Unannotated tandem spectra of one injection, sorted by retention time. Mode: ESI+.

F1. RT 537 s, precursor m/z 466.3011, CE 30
vs (over 50%): 277.2371 / 186.7076 / 101.2522 / 97.0646 / 96.5787

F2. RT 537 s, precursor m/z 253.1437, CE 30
vs (over 50%): 135.9275 / 57.3474 / 56.8432

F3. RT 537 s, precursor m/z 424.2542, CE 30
vs (over 50%): 119.1601 / 115.6606 / 56.6306 / 54.2637

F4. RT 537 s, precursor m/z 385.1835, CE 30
vs (over 50%): 123.0415 / 109.0650 / 97.0647 / 88.1120 | s (20 to 50%): 381.1478 / 379.0947 / 154.0126

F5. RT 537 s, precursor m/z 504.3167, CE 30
vs (over 50%): 102.1278 / 88.1121 | s (20 to 50%): 216.6812 / 211.4990 / 99.5671 / 91.6080

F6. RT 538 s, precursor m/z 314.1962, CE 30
vs (over 50%): 143.9660 / 110.1413 / 88.1124 / 64.9929

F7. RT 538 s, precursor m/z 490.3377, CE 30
vs (over 50%): 88.1120 | s (20 to 50%): 63.4412 / 60.1836 / 59.0603

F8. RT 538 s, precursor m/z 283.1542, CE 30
vs (over 50%): 114.9372 / 104.9925 / 103.1359 / 71.0159 / 69.0072 / 51.0548

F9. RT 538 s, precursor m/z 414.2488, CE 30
vs (over 50%): 119.0847 / 88.1120 | s (20 to 50%): 411.1171 / 373.4265

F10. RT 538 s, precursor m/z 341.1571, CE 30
vs (over 50%): 299.4140 / 198.2217 / 138.1156 / 135.4491 / 126.0111 / 103.4020 / 81.1251 / 69.3184 / 60.3681 / 57.5322

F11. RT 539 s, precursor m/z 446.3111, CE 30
vs (over 50%): 102.1277 / 88.1120 | s (20 to 50%): 422.5417 / 113.7899 / 72.2434 / 59.0603 | m (5 to 20%): 75.8146

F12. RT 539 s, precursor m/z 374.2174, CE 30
vs (over 50%): 88.1122 | s (20 to 50%): 201.7586 / 123.0809 / 74.0963 / 55.0021

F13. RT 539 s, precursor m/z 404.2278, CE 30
vs (over 50%): 88.1121 | s (20 to 50%): 120.6208 / 114.0344 / 97.0648 / 91.4881 / 83.6675 / 50.3302

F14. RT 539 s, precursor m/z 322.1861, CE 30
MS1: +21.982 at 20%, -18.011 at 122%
vs (over 50%): 304.7983 / 109.0462 / 101.0957 / 73.7465 / 71.4771

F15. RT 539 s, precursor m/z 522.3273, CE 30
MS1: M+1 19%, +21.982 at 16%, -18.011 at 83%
vs (over 50%): 329.0715 / 121.2623 / 88.4390 / 88.1121 / 79.7063 | s (20 to 50%): 96.9968

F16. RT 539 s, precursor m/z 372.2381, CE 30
vs (over 50%): 88.1120 | s (20 to 50%): 291.7705 / 86.8603 / 59.0604

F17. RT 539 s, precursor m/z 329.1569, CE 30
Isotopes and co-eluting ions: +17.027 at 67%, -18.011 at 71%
vs (over 50%): 185.4682 / 162.5649 / 156.7676 / 154.6442 / 120.3321 / 69.4606 / 59.0603

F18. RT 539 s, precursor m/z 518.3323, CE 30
vs (over 50%): 380.7298 / 173.9792 / 128.8931 / 88.1122 / 73.0926 / 59.0604 / 57.0334

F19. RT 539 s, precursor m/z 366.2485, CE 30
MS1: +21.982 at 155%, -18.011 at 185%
vs (over 50%): 328.6178 / 239.9973 / 136.6635 / 129.7071 / 127.3869 / 85.0730 / 74.4465 / 71.4139 / 63.2583

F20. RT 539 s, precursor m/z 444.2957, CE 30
vs (over 50%): 347.5835 / 88.1116 / 73.5965 / 59.0602 | s (20 to 50%): 129.9524

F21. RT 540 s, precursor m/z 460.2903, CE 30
vs (over 50%): 159.0655 / 119.0856 / 102.1274 / 88.1122 | s (20 to 50%): 93.8607 / 59.0606 / 53.0601

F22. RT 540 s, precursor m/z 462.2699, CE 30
vs (over 50%): 88.1120 | s (20 to 50%): 287.0804 / 218.8226 / 168.0217 / 154.0198 / 115.0758 / 102.1274 / 60.0547

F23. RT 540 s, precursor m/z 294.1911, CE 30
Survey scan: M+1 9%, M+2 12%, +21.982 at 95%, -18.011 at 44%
vs (over 50%): 268.0084 / 243.8313 / 178.9559 / 166.9595

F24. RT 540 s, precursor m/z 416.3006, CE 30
vs (over 50%): 88.1120 | s (20 to 50%): 55.9383

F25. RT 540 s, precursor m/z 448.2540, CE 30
vs (over 50%): 88.1119 | m (5 to 20%): 382.1130 / 157.0844 / 78.9043

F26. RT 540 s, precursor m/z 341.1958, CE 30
vs (over 50%): 326.5348 / 170.2155 / 100.3473 / 94.1469 / 90.8220 / 73.7444

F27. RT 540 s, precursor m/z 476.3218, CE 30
vs (over 50%): 264.9489 / 102.1268 / 88.1118 / 59.0601 | s (20 to 50%): 123.0798

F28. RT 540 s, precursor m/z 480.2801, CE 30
vs (over 50%): 88.1120 | s (20 to 50%): 425.2044 / 67.5962 / 61.3038 / 56.4366 / 55.5954

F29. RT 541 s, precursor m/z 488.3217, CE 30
vs (over 50%): 88.1122 | s (20 to 50%): 132.0042 / 127.5341 / 64.4523

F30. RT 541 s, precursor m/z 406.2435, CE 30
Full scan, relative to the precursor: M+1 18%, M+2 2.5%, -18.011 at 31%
vs (over 50%): 337.9000 / 88.1116 | s (20 to 50%): 259.2150 / 194.9454

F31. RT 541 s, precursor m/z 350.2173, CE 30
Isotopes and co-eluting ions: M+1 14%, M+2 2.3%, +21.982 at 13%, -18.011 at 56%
vs (over 50%): 226.4128 / 163.7505 / 80.9855 / 73.8100 / 58.2888 / 53.9953 / 52.6685

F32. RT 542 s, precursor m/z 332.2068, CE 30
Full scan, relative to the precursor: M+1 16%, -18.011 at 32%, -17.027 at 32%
vs (over 50%): 169.0859 / 105.0789 / 88.1123 / 62.2328 / 50.3800

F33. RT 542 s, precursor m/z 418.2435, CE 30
vs (over 50%): 88.1121 | s (20 to 50%): 179.1431 / 102.1276 / 59.0604

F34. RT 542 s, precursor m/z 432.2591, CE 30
vs (over 50%): 88.1118 | s (20 to 50%): 102.1277 / 99.0439 / 74.0966

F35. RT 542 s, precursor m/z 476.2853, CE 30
vs (over 50%): 88.1119 / 74.0965 / 59.0603 | s (20 to 50%): 417.3132 / 246.2180 / 99.0437

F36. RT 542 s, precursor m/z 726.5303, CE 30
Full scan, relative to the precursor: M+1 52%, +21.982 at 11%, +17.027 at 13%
vs (over 50%): 119.0854 | s (20 to 50%): 335.2576 / 129.0552 | m (5 to 20%): 500.5788 / 135.0809

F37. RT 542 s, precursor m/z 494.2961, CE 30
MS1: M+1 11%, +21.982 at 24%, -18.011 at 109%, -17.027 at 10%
vs (over 50%): 227.3522 / 211.6544 / 182.2948 / 88.1115 / 60.8274 / 59.0604

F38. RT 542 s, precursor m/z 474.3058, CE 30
vs (over 50%): 88.1123 / 59.0603 | s (20 to 50%): 168.4646 / 143.3718 / 116.0886 / 78.2712

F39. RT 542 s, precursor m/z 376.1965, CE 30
vs (over 50%): 88.1121 | s (20 to 50%): 215.0552 / 200.1273 / 141.0936 / 99.0436 / 98.0532 / 97.0647

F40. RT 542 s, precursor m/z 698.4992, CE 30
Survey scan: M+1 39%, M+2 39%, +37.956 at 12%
vs (over 50%): 119.0857 | s (20 to 50%): 454.9545 / 82.2123

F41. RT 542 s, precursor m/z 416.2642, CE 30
vs (over 50%): 88.1120 | s (20 to 50%): 343.9063 / 251.2675 / 240.6564 / 170.4950 / 72.7816

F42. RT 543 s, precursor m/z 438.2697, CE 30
vs (over 50%): 327.1703 / 239.1492 / 133.0860 | s (20 to 50%): 144.3518 / 120.4157

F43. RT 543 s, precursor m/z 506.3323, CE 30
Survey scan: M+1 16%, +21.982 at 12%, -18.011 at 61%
vs (over 50%): 88.1121 | s (20 to 50%): 476.5664 / 362.6600 / 65.0481

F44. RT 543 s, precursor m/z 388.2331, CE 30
vs (over 50%): 88.1120 | m (5 to 20%): 123.2917 / 73.2068 / 65.3883 / 61.8756

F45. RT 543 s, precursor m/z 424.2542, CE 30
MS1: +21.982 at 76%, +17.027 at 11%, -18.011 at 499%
vs (over 50%): 140.9773 / 137.3156 / 104.2338 / 69.1781

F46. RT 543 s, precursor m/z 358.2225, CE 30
vs (over 50%): 88.1121 | s (20 to 50%): 253.8015 / 63.7768

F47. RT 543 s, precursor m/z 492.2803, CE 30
vs (over 50%): 102.1278 / 88.1120 | s (20 to 50%): 171.1818 / 158.8483 / 142.1738 / 62.9096

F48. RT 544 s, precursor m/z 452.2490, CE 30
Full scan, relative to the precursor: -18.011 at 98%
vs (over 50%): 239.1505 / 176.2980 / 133.0858 / 114.4455 / 114.3530 / 82.0960 / 61.6802 / 57.5824 / 54.7695

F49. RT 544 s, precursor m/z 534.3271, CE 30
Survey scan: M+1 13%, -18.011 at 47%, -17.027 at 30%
vs (over 50%): 396.4383 / 347.7870 / 145.2807 / 104.2398 / 88.1121

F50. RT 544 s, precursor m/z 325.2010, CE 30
vs (over 50%): 197.3826 / 130.8507 / 121.8402 / 114.8775 / 50.6354

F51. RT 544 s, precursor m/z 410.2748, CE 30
vs (over 50%): 336.8119 / 331.6620 / 318.2801 / 312.6905 / 304.0658 / 263.0774 / 246.1216 / 196.9414 / 195.7692 / 164.0780 / 113.1317 / 99.1285 / 98.8937 / 76.1092 / 74.0972 / 71.9985 / 60.8878 / 52.9012

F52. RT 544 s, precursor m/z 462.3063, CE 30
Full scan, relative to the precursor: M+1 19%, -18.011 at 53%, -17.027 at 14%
vs (over 50%): 102.1277 / 88.1120 / 59.0605 | s (20 to 50%): 462.3069 / 447.0630 / 354.9323 / 114.9615 / 97.0651

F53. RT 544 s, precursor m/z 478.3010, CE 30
vs (over 50%): 88.1118 | m (5 to 20%): 361.7451 / 120.1147 / 59.0605

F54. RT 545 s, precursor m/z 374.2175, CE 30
vs (over 50%): 88.1119 | s (20 to 50%): 324.7150 / 308.3279 / 287.0129 / 168.1431 / 74.0963

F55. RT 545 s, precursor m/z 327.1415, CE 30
vs (over 50%): 209.7390 / 190.5013 / 181.6003 / 72.2736 / 64.7483 / 61.1872 / 55.7218 / 51.9793

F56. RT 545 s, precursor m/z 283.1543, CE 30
vs (over 50%): 283.1534 / 269.4927 / 261.1843 / 254.4097 / 76.3602

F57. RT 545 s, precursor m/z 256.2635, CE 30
vs (over 50%): 256.2646 | m (5 to 20%): 189.6592 / 158.9370 / 106.8674 / 84.7048

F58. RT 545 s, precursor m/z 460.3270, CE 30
vs (over 50%): 383.3162 / 159.0654 / 119.0855 / 88.1120 / 74.0965 | s (20 to 50%): 379.4037 / 135.0805 / 102.1275 / 59.0603

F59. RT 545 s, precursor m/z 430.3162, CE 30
vs (over 50%): 88.1119 | s (20 to 50%): 357.6525 / 208.3461 / 161.6476 / 137.7969 / 124.2420 / 102.1275 / 76.4163 / 53.5284

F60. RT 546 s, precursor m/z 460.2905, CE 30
vs (over 50%): 383.3146 / 159.0649 / 119.0857 / 102.1277 / 88.1120 | s (20 to 50%): 405.3813 / 59.0602

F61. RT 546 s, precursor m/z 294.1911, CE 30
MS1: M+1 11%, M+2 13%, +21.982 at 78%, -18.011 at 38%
vs (over 50%): 246.7118 / 128.1312 / 102.0942 / 53.2197

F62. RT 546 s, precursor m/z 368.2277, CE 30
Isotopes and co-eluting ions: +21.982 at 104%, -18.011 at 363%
vs (over 50%): 343.1577 / 324.8470 / 184.1880 / 86.0840

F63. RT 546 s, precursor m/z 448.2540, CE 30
vs (over 50%): 88.1118 | m (5 to 20%): 395.5670 / 195.6924 / 137.0942 / 112.2358 / 97.0647

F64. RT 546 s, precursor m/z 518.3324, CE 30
vs (over 50%): 88.1118 / 59.0604 | s (20 to 50%): 368.3155 / 163.8115 / 109.8468

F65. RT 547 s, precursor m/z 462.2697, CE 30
vs (over 50%): 102.1276 / 99.0444 / 88.1120 | s (20 to 50%): 398.2418 / 122.9092

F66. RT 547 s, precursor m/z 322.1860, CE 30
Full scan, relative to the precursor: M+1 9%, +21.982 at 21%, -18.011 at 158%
vs (over 50%): 241.6702 / 188.9574 / 177.8354 / 127.6120 / 121.8154 / 99.0437

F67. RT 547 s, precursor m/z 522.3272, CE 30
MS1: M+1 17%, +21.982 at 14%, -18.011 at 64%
vs (over 50%): 88.1121 | s (20 to 50%): 186.3355 / 109.1107 / 100.4870 / 87.6191 / 85.3409 / 85.2736

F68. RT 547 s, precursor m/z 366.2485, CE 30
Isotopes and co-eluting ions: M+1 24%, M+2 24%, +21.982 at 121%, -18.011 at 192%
vs (over 50%): 325.7705 / 162.9163 / 69.8262 / 63.3740

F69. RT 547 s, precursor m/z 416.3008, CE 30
vs (over 50%): 88.1121 | s (20 to 50%): 407.5937 / 118.2247

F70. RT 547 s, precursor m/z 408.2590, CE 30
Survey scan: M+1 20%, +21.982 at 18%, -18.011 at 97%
vs (over 50%): 307.6842 / 99.0445 / 97.0644 / 66.9701

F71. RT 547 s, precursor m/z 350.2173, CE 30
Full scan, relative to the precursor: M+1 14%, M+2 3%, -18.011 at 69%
vs (over 50%): 341.6749 / 315.7357 / 310.8353 / 195.0669 / 173.8019 / 171.0354 / 170.8875 / 170.0891 / 167.8632 / 135.9203 / 120.8911 / 103.0028 / 92.9025 / 67.0867 / 64.0944 / 56.0881 / 52.0788 / 51.0673

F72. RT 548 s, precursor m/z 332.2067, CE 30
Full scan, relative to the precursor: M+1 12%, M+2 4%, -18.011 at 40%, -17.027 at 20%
vs (over 50%): 169.0854 / 88.1122 | s (20 to 50%): 279.5627 / 174.4705 / 92.6059 / 82.9198

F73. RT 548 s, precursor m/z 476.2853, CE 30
vs (over 50%): 312.7511 / 188.9975 / 88.1117 / 84.0953 / 64.9823 / 59.0603

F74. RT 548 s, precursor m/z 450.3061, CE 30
vs (over 50%): 88.1118 | s (20 to 50%): 233.7453 / 59.0602 | m (5 to 20%): 260.1609

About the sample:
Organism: Caenorhabditis elegans
Instrument: Thermo Orbitrap ID-X Tribrid
Method: positive mode lipidomics, C18
Time: day 1 adult
Material: whole worms (day 1 adults)
Medium: NGM plates with OP50, 51 mM NaCl
Genotype: osm-8(dr170) mutant
Sample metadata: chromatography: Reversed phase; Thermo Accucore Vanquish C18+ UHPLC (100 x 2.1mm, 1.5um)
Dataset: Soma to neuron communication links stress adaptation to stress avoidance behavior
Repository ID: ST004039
